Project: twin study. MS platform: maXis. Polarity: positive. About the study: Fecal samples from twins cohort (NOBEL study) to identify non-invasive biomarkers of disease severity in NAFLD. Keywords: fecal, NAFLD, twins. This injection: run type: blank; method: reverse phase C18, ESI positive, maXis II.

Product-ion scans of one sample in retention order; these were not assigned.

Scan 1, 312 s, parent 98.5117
77.9988; 7%
86.0067; 5%
87.0041; 100%
88.9522; 3%
90.9479; 23%
96.0090; 63%
96.0434; 6%
96.0872; 4%
96.8701; 6%

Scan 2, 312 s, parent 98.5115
77.9891; 4%
86.0068; 7%
87.0041; 96%
87.0324; 2%
88.0044; 2%
89.0102; 3%
95.0086; 3%
96.0090; 100%
97.0110; 5%

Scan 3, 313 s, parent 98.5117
87.0035; 86%
88.0004; 7%
88.0260; 5%
88.9526; 4%
90.9454; 5%
95.0193; 4%
95.9885; 6%
96.0093; 100%
97.0076; 13%

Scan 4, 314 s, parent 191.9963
85.1025; 10%
90.9032; 14%
130.9736; 8%
132.9678; 8%
133.0676; 8%
150.9371; 8%
150.9742; 8%
151.9409; 10%
151.9679; 8%
153.9557; 8%
167.9512; 100%
168.9509; 38%
169.0583; 8%
169.9507; 50%
173.9841; 11%
185.9599; 11%
190.0027; 11%
191.9958; 13%

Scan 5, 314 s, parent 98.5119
87.0033; 100%
87.0329; 5%
87.9437; 4%
90.9478; 11%
96.0087; 82%
97.0081; 19%

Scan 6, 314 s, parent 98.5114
78.0015; 5%
86.0160; 4%
86.9600; 6%
87.0040; 83%
95.0075; 6%
96.0089; 100%
97.0084; 8%

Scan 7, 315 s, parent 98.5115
86.0055; 5%
86.0901; 2%
87.0038; 65%
88.0039; 5%
88.0222; 2%
90.9304; 3%
90.9413; 3%
95.0113; 7%
95.0409; 2%
96.0087; 100%
97.0091; 8%

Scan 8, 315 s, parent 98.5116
77.9985; 13%
86.0071; 17%
86.9667; 4%
87.0034; 100%
89.9450; 6%
90.9469; 9%
95.0114; 7%
96.0087; 55%
97.0097; 8%

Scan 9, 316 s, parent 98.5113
77.9980; 7%
82.9966; 6%
86.0050; 6%
87.0038; 97%
88.0029; 3%
90.9476; 8%
92.9464; 2%
95.0116; 4%
96.0090; 100%
96.0614; 2%
96.9854; 3%
97.0092; 11%

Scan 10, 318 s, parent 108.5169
76.9979; 5%
77.9995; 3%
82.9937; 2%
86.0058; 14%
87.0038; 100%
87.0652; 5%
94.9856; 2%
95.0115; 10%
96.0084; 60%
97.0104; 3%
97.0286; 3%
98.0122; 5%
105.0115; 5%
106.9333; 3%

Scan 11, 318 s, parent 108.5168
77.0053; 4%
77.9994; 6%
82.9951; 6%
86.0056; 25%
87.0035; 100%
87.0523; 3%
87.0852; 3%
90.9489; 5%
95.0109; 21%
96.0086; 90%
96.9979; 3%
97.0120; 2%
99.9469; 9%
104.0162; 9%
105.0142; 13%

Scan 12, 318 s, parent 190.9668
107.9307; 13%
131.9695; 9%
137.0357; 14%
148.9402; 8%
149.8561; 6%
149.9423; 23%
150.1895; 5%
166.9468; 11%
167.9496; 100%
168.9384; 26%
169.9542; 8%
170.9895; 8%
185.9616; 44%
186.9581; 18%
187.9619; 8%

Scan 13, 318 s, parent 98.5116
77.9997; 7%
87.0043; 100%
88.0049; 9%
96.0086; 96%
96.1022; 2%

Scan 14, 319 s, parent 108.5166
77.9961; 3%
80.0494; 2%
86.0048; 11%
87.0040; 100%
90.9039; 2%
95.0102; 22%
96.0085; 100%
97.0079; 4%
99.9465; 8%
100.9417; 2%
101.0312; 2%
105.0161; 7%
106.0104; 2%

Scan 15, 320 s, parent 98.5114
86.0072; 28%
87.0025; 48%
87.1182; 8%
88.0051; 3%
90.9457; 16%
95.0093; 7%
96.0091; 100%
97.0109; 14%

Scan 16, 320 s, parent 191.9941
84.9584; 15%
105.9610; 15%
111.9821; 15%
122.0718; 12%
131.9699; 11%
132.9263; 11%
133.9317; 11%
149.9414; 68%
150.9347; 20%
151.9363; 25%
153.9871; 12%
167.9502; 100%
168.9436; 34%
172.0407; 14%
172.9775; 11%
173.9783; 16%
185.9544; 11%
191.9974; 31%

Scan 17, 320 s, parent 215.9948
107.0487; 12%
113.9665; 10%
132.9564; 13%
133.9749; 9%
142.9574; 11%
146.9727; 13%
149.9871; 9%
150.9706; 19%
151.9422; 21%
155.9718; 13%
168.9818; 9%
169.9914; 12%
173.9820; 100%
182.1197; 10%
182.9886; 13%
187.0050; 9%
191.9947; 63%
192.9730; 9%

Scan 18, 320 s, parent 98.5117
77.9966; 8%
87.0038; 97%
87.9992; 14%
89.9606; 5%
90.9464; 5%
95.0107; 15%
96.0095; 100%
97.0086; 8%

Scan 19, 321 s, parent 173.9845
88.9524; 12%
90.8996; 17%
104.0080; 9%
108.9197; 14%
110.9092; 8%
118.9117; 9%
127.1162; 9%
128.9670; 10%
131.9309; 52%
131.9789; 23%
132.9564; 15%
149.9399; 84%
149.9838; 26%
151.9391; 33%
153.0248; 13%
155.9729; 41%
167.9539; 15%
173.9827; 100%

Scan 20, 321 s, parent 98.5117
78.0008; 7%
86.0070; 7%
87.0041; 92%
88.9496; 4%
90.9484; 3%
92.1223; 4%
95.0131; 3%
96.0093; 100%
97.0093; 21%

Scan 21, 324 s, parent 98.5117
86.0069; 5%
87.0039; 100%
87.0840; 5%
88.0837; 5%
89.8704; 5%
90.9123; 4%
90.9494; 15%
95.0150; 6%
96.0092; 80%
97.0107; 15%

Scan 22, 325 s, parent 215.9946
90.9507; 17%
92.9705; 12%
99.0422; 9%
120.9545; 10%
129.9926; 11%
131.9693; 9%
132.9588; 16%
133.9577; 12%
150.9683; 47%
151.9375; 41%
155.9756; 9%
156.9758; 11%
173.9838; 100%
191.9954; 75%
192.0814; 12%
192.9795; 17%
194.0720; 18%
210.9968; 9%

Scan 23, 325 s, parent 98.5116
82.9973; 6%
85.0248; 6%
87.0038; 68%
87.0328; 7%
90.9453; 6%
95.0113; 6%
96.0088; 100%
97.0072; 15%

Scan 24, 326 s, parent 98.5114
77.9990; 11%
82.9945; 5%
87.0035; 73%
88.0032; 8%
90.9501; 11%
96.0088; 100%
97.0098; 8%

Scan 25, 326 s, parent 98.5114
77.9955; 7%
87.0043; 80%
88.0059; 6%
89.9652; 3%
90.9334; 4%
90.9461; 5%
96.0091; 100%
97.0095; 12%

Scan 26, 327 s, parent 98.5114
86.0063; 6%
86.9759; 4%
87.0031; 100%
90.9456; 6%
96.0086; 69%
97.0087; 20%

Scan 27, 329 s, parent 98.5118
77.9993; 7%
87.0035; 100%
88.9685; 7%
90.9435; 8%
95.0112; 15%
96.0086; 96%
97.0088; 26%

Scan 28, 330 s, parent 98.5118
78.9980; 7%
86.0108; 6%
87.0040; 100%
90.9441; 4%
96.0087; 98%
97.0098; 6%

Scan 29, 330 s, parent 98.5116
78.0003; 6%
78.0629; 3%
86.0061; 6%
87.0040; 68%
88.0041; 7%
90.9461; 5%
96.0086; 100%
97.0095; 12%

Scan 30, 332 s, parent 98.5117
74.9372; 5%
77.9985; 24%
86.0060; 8%
87.0026; 63%
90.9455; 7%
96.0085; 100%

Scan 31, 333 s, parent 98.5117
77.9985; 5%
87.0044; 100%
89.9627; 3%
90.9460; 10%
96.0093; 58%
97.0092; 17%

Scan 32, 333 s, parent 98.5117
77.9930; 6%
86.0071; 6%
87.0044; 93%
90.9404; 5%
95.0097; 5%
96.0096; 100%
97.0108; 18%

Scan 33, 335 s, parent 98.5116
86.0060; 8%
87.0036; 53%
95.0112; 7%
96.0089; 100%
96.9451; 3%
97.0107; 8%

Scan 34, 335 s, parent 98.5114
81.9623; 3%
86.0116; 6%
87.0030; 57%
88.0029; 18%
90.9458; 5%
94.0967; 5%
95.0109; 8%
96.0088; 100%
96.0601; 8%
97.0105; 9%

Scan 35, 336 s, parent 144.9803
84.9579; 10%
104.0071; 12%
121.9648; 100%
123.0247; 8%
127.0770; 6%
131.9580; 13%
139.0212; 7%
144.9796; 23%

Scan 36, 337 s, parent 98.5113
77.9993; 9%
86.0063; 5%
87.0039; 67%
95.0120; 5%
96.0092; 100%
97.0100; 22%

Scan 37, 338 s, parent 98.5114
77.9992; 25%
87.0028; 88%
87.0555; 3%
89.9644; 7%
90.9440; 8%
95.0106; 12%
96.0097; 100%

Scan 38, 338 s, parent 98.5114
77.9974; 3%
86.0080; 5%
87.0035; 72%
88.0043; 8%
90.9444; 5%
96.0087; 100%
97.0073; 8%

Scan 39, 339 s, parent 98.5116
77.9979; 6%
86.0066; 9%
86.1018; 3%
87.0043; 100%
88.0045; 2%
90.9489; 9%
95.0117; 6%
95.9889; 3%
96.0103; 59%
97.0089; 13%

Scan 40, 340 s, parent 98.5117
74.9739; 6%
87.0034; 100%
88.0046; 7%
88.9526; 4%
90.9470; 11%
95.0064; 6%
95.9275; 5%
96.0085; 76%
97.0090; 15%

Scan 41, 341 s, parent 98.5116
77.9976; 4%
81.0209; 2%
86.1103; 5%
87.0041; 100%
87.0699; 3%
88.0053; 8%
96.0086; 69%
97.0089; 15%

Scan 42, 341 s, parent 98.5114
77.9984; 4%
87.0034; 100%
88.0057; 2%
91.0645; 2%
95.0110; 10%
96.0086; 98%
97.0095; 14%

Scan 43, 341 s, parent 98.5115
77.9974; 8%
86.0059; 7%
87.0041; 69%
95.0107; 3%
96.0090; 100%
97.0087; 12%

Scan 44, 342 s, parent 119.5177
85.0076; 100%
89.9611; 65%
97.0169; 77%
98.0069; 94%
105.0160; 74%
106.0293; 77%
108.0087; 97%
109.8880; 84%
113.9594; 61%

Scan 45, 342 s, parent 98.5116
77.9838; 4%
77.9992; 5%
78.9994; 6%
86.0045; 5%
86.9780; 2%
87.0032; 85%
88.0034; 5%
90.9467; 8%
91.9824; 5%
96.0087; 100%
96.0804; 3%
97.0075; 11%

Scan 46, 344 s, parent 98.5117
77.9990; 5%
82.9968; 4%
83.9958; 3%
86.0070; 7%
87.0039; 100%
88.0042; 9%
88.9504; 2%
90.9480; 4%
95.0135; 8%
96.0090; 75%

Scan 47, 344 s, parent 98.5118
77.9986; 10%
86.0048; 5%
87.0040; 73%
87.1155; 2%
88.0040; 7%
90.9471; 2%
95.0132; 3%
96.0095; 100%

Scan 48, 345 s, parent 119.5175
77.0630; 21%
78.0087; 20%
89.9643; 16%
90.9030; 16%
90.9455; 15%
96.0076; 100%
97.0254; 24%
97.9885; 16%
100.9407; 16%
104.9921; 14%
105.0132; 28%
107.0272; 16%
108.0093; 47%
109.0258; 14%
112.9810; 15%
115.0471; 12%
116.0255; 28%
117.0115; 23%

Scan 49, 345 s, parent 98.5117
77.9984; 5%
82.9990; 6%
86.0071; 6%
86.8711; 4%
87.0037; 95%
88.0029; 13%
90.9486; 3%
92.9443; 6%
95.0075; 5%
96.0085; 100%

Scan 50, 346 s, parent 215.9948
131.9729; 40%
132.9554; 18%
133.9265; 12%
144.0455; 8%
149.9906; 10%
151.9392; 17%
155.9717; 17%
162.0286; 10%
168.0043; 9%
169.9870; 11%
173.0109; 9%
173.9856; 37%
174.9830; 12%
175.9906; 8%
191.9950; 100%
192.9839; 15%
193.0011; 22%
215.9977; 22%

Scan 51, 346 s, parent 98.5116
77.9985; 19%
86.0067; 27%
87.0039; 96%
89.9388; 3%
90.9496; 5%
95.0106; 8%
96.0094; 100%
97.0081; 30%

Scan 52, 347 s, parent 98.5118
77.9958; 4%
78.9993; 3%
86.0060; 3%
87.0033; 100%
88.0002; 3%
89.9401; 3%
89.9538; 2%
90.9477; 12%
95.0151; 3%
96.0091; 75%
96.0332; 2%
96.0543; 3%
97.0092; 21%

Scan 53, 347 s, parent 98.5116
77.9958; 2%
86.0058; 2%
87.0040; 100%
87.0737; 2%
88.0053; 8%
88.0233; 4%
90.9478; 5%
95.0149; 5%
96.0087; 97%
97.0089; 20%

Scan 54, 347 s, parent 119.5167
84.0405; 14%
85.0052; 34%
87.0025; 32%
90.9016; 13%
94.0121; 13%
96.0098; 100%
97.0258; 29%
97.9960; 18%
103.9381; 30%
106.0119; 37%
107.0177; 26%
108.9584; 22%
109.0306; 55%
111.9847; 22%
112.9763; 17%
113.9628; 84%
115.9415; 34%
117.0126; 55%

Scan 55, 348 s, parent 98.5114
77.9983; 3%
87.0037; 65%
88.0026; 4%
93.0082; 3%
96.0087; 100%
96.1290; 3%
97.0069; 24%

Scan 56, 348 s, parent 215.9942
98.9739; 10%
131.9717; 22%
132.9558; 5%
133.9269; 25%
142.9399; 5%
149.9826; 10%
150.9681; 9%
151.9346; 12%
153.9385; 9%
155.9731; 17%
168.0003; 5%
173.9817; 26%
174.9704; 14%
191.9938; 100%
192.9844; 11%
193.9874; 6%
194.9697; 6%
209.9829; 11%

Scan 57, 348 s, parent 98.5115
87.0038; 91%
88.0037; 4%
88.9684; 8%
89.9658; 6%
95.0107; 6%
96.0083; 100%
97.0088; 7%

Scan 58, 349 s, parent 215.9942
92.9063; 11%
131.9758; 20%
132.9582; 33%
149.9861; 33%
150.9404; 14%
150.9659; 27%
151.9374; 19%
155.9737; 16%
168.9758; 11%
173.9859; 62%
174.9558; 21%
191.9589; 18%
191.9958; 100%
192.9851; 18%
194.0754; 11%
207.0053; 12%
210.0039; 21%
212.1484; 11%

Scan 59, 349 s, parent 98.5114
77.9974; 6%
86.0046; 11%
87.0031; 100%
88.0047; 7%
95.0107; 14%
96.0086; 73%
97.0102; 26%

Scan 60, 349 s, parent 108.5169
77.9983; 11%
86.0057; 10%
87.0040; 84%
88.0182; 2%
92.9050; 3%
94.9949; 3%
95.0112; 11%
96.0083; 100%
98.0140; 4%
99.9452; 5%
104.0196; 3%
105.0139; 9%
